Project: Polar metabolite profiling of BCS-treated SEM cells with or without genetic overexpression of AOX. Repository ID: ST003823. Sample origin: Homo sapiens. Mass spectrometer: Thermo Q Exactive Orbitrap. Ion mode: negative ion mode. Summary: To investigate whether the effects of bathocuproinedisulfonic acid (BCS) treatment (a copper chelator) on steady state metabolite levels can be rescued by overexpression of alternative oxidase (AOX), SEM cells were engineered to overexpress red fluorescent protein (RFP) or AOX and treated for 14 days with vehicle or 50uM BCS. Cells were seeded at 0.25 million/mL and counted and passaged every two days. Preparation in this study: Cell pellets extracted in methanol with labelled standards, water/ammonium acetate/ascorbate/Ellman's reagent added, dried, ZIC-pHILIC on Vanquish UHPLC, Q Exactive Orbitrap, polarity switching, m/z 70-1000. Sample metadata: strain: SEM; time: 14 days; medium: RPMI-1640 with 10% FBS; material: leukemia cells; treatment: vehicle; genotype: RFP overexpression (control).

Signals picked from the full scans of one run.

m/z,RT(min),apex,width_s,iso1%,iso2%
113.024,2.61,8.8e4,32,-,-
151.001,2.61,7.1e4,11,-,-
348.978,2.61,5.7e4,5,-,-
383.977,2.63,7.6e4,12,-,-
178.984,2.64,6.3e5,15,-,-
185.112,2.64,1.5e5,94,-,-
222.971,2.64,1.5e5,17,-,-
118.041,2.64,1.5e5,18,-,-
148.946,2.64,1.4e5,9,-,-
93.019,2.64,1.2e5,69,-,-
172.958,2.64,1.0e5,5,-,-
146.025,2.64,9.8e4,42,-,-
210.023,2.64,9.5e4,18,-,-
257.981,2.64,8.5e4,5,-,-
179.976,2.64,8.0e4,32,-,-
123.045,2.64,6.8e4,8,-,-
239.140,2.64,5.5e4,9,-,-
168.012,2.66,2.5e5,102,-,-
151.981,2.66,2.0e5,27,-,-
398.970,2.66,8.1e4,20,37,56
92.025,2.66,7.4e4,14,-,-
145.014,2.66,5.7e4,11,-,-
74.991,2.69,2.4e5,65,-,-
112.988,2.69,9.3e4,12,-,-
228.205,2.69,6.6e4,18,-,-
223.134,2.69,6.3e4,5,-,-
142.051,2.69,6.1e4,17,-,-
109.041,2.69,6.1e4,20,-,-
92.022,2.71,1.5e5,73,-,-
307.213,2.71,9.9e4,6,-,-
141.056,2.71,8.6e4,15,-,-
792.545,2.71,7.7e4,15,-,-
767.547,2.71,7.2e4,11,-,-
173.018,2.71,5.7e4,20,-,-
166.015,2.71,5.5e4,11,-,-
169.098,2.74,9.7e4,23,-,-
139.007,2.74,7.0e4,12,-,-
145.087,2.74,6.2e4,8,-,-
337.331,2.74,5.7e4,8,-,-
96.999,2.74,5.5e4,9,-,-
126.012,2.76,1.2e6,15,8,30
195.004,2.76,4.7e5,75,-,-
83.014,2.76,2.2e5,12,-,-
192.067,2.76,1.8e5,33,-,-
170.009,2.76,1.2e5,14,-,-
179.005,2.76,1.0e5,15,-,-
127.040,2.76,8.4e4,35,-,-
111.020,2.76,6.4e4,8,-,-
505.997,2.76,5.9e4,5,-,-
261.937,2.79,1.2e6,14,8,-
171.005,2.79,6.7e5,17,-,-
178.984,2.79,4.9e5,17,-,-
145.051,2.79,1.8e5,99,-,-
155.071,2.79,1.2e5,14,-,-
389.986,2.79,1.2e5,20,22,-
413.942,2.79,1.0e5,15,-,-
172.142,2.79,7.3e4,12,-,-
384.963,2.79,5.8e4,17,-,-
194.006,2.79,5.5e4,8,-,-
258.921,2.79,5.4e4,20,-,-
310.003,2.81,1.8e5,13,-,-
262.974,2.81,1.1e5,14,-,-
200.174,2.81,1.1e5,14,-,-
225.981,2.81,1.0e5,18,-,-
271.228,2.81,6.2e4,8,-,-
101.061,2.84,6.2e5,47,-,-
163.113,2.84,9.9e4,54,-,-
93.001,2.84,9.1e4,29,-,-
129.031,2.84,8.7e4,74,-,-
138.990,2.84,7.0e4,30,-,-
396.947,2.84,6.5e4,12,-,-
211.098,2.84,6.4e4,20,-,-
116.014,2.84,6.1e4,21,-,-
446.920,2.86,6.8e4,41,-,-
76.970,2.86,2.3e5,12,-,-
364.061,2.86,2.2e5,25,22,-
484.927,2.86,1.7e5,34,-,-
144.030,2.86,1.7e5,20,-,-
148.945,2.86,1.6e5,18,-,-
500.920,2.86,1.1e5,40,34,-
84.009,2.86,1.0e5,20,-,-
125.061,2.86,8.7e4,23,-,-
277.181,2.86,7.2e4,27,-,-
112.999,2.86,6.1e4,12,-,-
478.056,2.86,5.6e4,6,-,-
468.953,2.89,1.1e6,40,22,13
179.000,2.89,5.8e5,72,-,-
122.995,2.89,4.4e5,60,-,-
149.000,2.89,3.5e5,60,-,-
180.996,2.89,2.8e5,68,-,-
178.929,2.89,2.3e5,18,-,-
714.928,2.89,2.1e5,32,26,-
549.950,2.89,2.0e5,20,-,-
222.973,2.89,1.2e5,17,-,-
170.991,2.89,1.1e5,33,-,-
522.081,2.89,9.5e4,6,-,-
452.968,2.89,6.9e4,24,-,-
742.542,2.89,6.9e4,6,-,-
241.119,2.89,6.9e4,11,-,-
243.180,2.89,6.5e4,5,-,-
